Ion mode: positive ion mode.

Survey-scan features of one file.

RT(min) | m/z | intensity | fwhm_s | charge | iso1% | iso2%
3.04 | 113.968 | 3.5e1 | 9 | - | - | -
3.04 | 158.013 | 3.2e1 | 4 | - | - | -
3.07 | 145.956 | 1.7e1 | 5 | - | - | -
3.09 | 141.965 | 5.9e1 | 11 | - | - | -
3.09 | 112.018 | 1.7e1 | 7 | - | - | -
3.09 | 353.114 | 1.4e1 | 4 | - | - | -
3.09 | 101.095 | 3.0e0 | 4 | - | - | -
3.09 | 258.910 | 7.1e0 | 8 | - | - | -
3.09 | 117.940 | 6.7e0 | 4 | - | - | -
3.10 | 159.965 | 1.8e1 | 6 | - | - | -
3.11 | 102.018 | 1.2e1 | 5 | - | - | -
3.12 | 129.044 | 6.1e0 | 5 | - | - | -
3.14 | 265.151 | 2.6e1 | 2 | - | - | -
3.15 | 119.059 | 5.1e0 | 6 | - | - | -
3.15 | 130.968 | 6.7e1 | 8 | - | - | -
3.15 | 210.918 | 6.3e0 | 6 | - | - | -
3.19 | 441.098 | 2.3e1 | 2 | - | - | -
3.19 | 102.033 | 1.3e1 | 4 | - | - | -
3.23 | 141.967 | 5.5e1 | 7 | - | - | -
3.23 | 113.966 | 3.2e1 | 3 | - | - | -
3.24 | 201.010 | 9.3e0 | 4 | - | - | -
3.25 | 139.027 | 1.8e1 | 13 | - | - | -
3.26 | 145.981 | 4.2e0 | 6 | - | - | -
3.27 | 727.211 | 4.2e1 | 4 | - | - | -
3.29 | 186.964 | 5.3e1 | 12 | - | - | -
3.30 | 112.968 | 5.1e0 | 8 | - | - | -
3.31 | 111.024 | 5.2e1 | 11 | - | - | -
3.37 | 157.032 | 8.3e0 | 4 | - | - | -
3.37 | 111.520 | 5.1e0 | 3 | - | - | -
3.38 | 163.077 | 3.0e0 | 5 | - | - | -
3.39 | 111.022 | 4.8e1 | 6 | - | - | -
3.40 | 184.976 | 6.8e0 | 5 | - | - | -
3.42 | 128.950 | 2.1e1 | 3 | - | - | -
3.43 | 147.051 | 2.9e1 | 5 | - | - | -
3.47 | 111.028 | 4.8e1 | 4 | - | - | -
3.47 | 788.244 | 1.5e1 | 4 | - | - | -
3.48 | 158.008 | 2.6e1 | 6 | - | - | -
3.49 | 141.963 | 5.4e1 | 11 | - | - | -
3.51 | 101.042 | 1.0e1 | 4 | - | - | -
3.51 | 199.986 | 6.1e0 | 6 | - | - | -
3.53 | 107.071 | 4.1e0 | 5 | - | - | -
3.55 | 130.015 | 1.4e1 | 7 | - | - | -
3.58 | 285.102 | 6.0e0 | 4 | - | - | -
3.62 | 436.186 | 8.8e1 | 4 | - | - | -
3.63 | 111.022 | 5.3e1 | 7 | - | - | -
3.63 | 579.107 | 3.9e1 | 3 | - | - | -
3.63 | 130.152 | 1.0e1 | 4 | - | - | -
3.64 | 130.973 | 6.6e1 | 4 | - | - | -
3.64 | 184.979 | 9.8e0 | 5 | - | - | -
3.64 | 110.022 | 2.7e1 | 11 | - | - | -
3.64 | 112.019 | 1.7e1 | 4 | - | - | -
3.66 | 133.070 | 3.0e0 | 3 | - | - | -
3.67 | 391.259 | 4.6e0 | 4 | - | - | -
3.68 | 128.951 | 2.0e1 | 5 | - | - | -
3.69 | 147.052 | 2.0e1 | 4 | - | - | -
3.69 | 169.974 | 1.2e1 | 5 | - | - | -
3.70 | 130.969 | 6.5e1 | 16 | - | - | -
3.70 | 171.996 | 1.8e1 | 3 | - | - | -
3.70 | 149.952 | 1.1e1 | 4 | - | - | -
3.70 | 186.958 | 4.8e1 | 4 | - | - | -
3.70 | 156.975 | 1.5e1 | 5 | - | - | -
3.71 | 182.981 | 1.8e1 | 6 | - | - | -
3.72 | 323.111 | 5.1e0 | 3 | - | - | -
3.73 | 114.970 | 9.7e0 | 3 | - | - | -
3.74 | 113.972 | 3.5e1 | 6 | - | - | -
3.74 | 110.025 | 2.9e1 | 4 | - | - | -
3.74 | 727.235 | 1.7e1 | 6 | - | - | -
3.75 | 128.959 | 2.9e1 | 6 | - | - | -
3.75 | 182.974 | 1.7e1 | 3 | - | - | -
3.76 | 141.964 | 5.2e1 | 4 | - | - | -
3.78 | 391.297 | 5.1e0 | 4 | - | - | -
3.79 | 682.075 | 2.8e1 | 4 | - | - | -
3.79 | 130.008 | 1.1e1 | 7 | - | - | -
3.80 | 597.170 | 9.6e1 | 5 | - | - | -
3.80 | 1184.286 | 9.5e1 | 3 | - | - | -
3.80 | 598.137 | 2.2e1 | 4 | - | - | -
3.81 | 1216.218 | 8.5e1 | 3 | - | - | -
3.81 | 102.022 | 9.1e0 | 4 | - | - | -
3.81 | 673.115 | 8.1e0 | 3 | - | - | -
3.83 | 586.539 | 1.6e1 | 4 | - | - | -
3.86 | 595.130 | 1.7e1 | 4 | - | - | -
3.87 | 171.985 | 8.6e0 | 4 | - | - | -
3.89 | 111.017 | 2.9e1 | 6 | - | - | -
3.90 | 618.071 | 5.2e1 | 4 | - | - | -
3.92 | 172.003 | 1.6e1 | 3 | - | - | -
3.92 | 102.017 | 1.5e1 | 3 | - | - | -
3.92 | 157.992 | 1.3e1 | 3 | - | - | -
3.95 | 111.982 | 1.2e1 | 4 | - | - | -
3.97 | 141.963 | 4.6e1 | 5 | - | - | -
3.97 | 159.967 | 1.6e1 | 7 | - | - | -
3.97 | 110.024 | 2.3e1 | 4 | - | - | -
3.97 | 112.019 | 2.2e1 | 4 | - | - | -
3.98 | 113.968 | 2.9e1 | 6 | - | - | -
3.98 | 128.958 | 2.6e1 | 7 | - | - | -
3.99 | 130.973 | 7.9e1 | 7 | - | - | -
4.01 | 102.095 | 9.1e0 | 7 | - | - | -
4.02 | 147.052 | 7.1e0 | 6 | - | - | -
4.03 | 182.994 | 2.2e1 | 4 | - | - | -
4.03 | 209.159 | 2.8e1 | 3 | - | - | -
4.03 | 114.971 | 1.4e1 | 3 | - | - | -
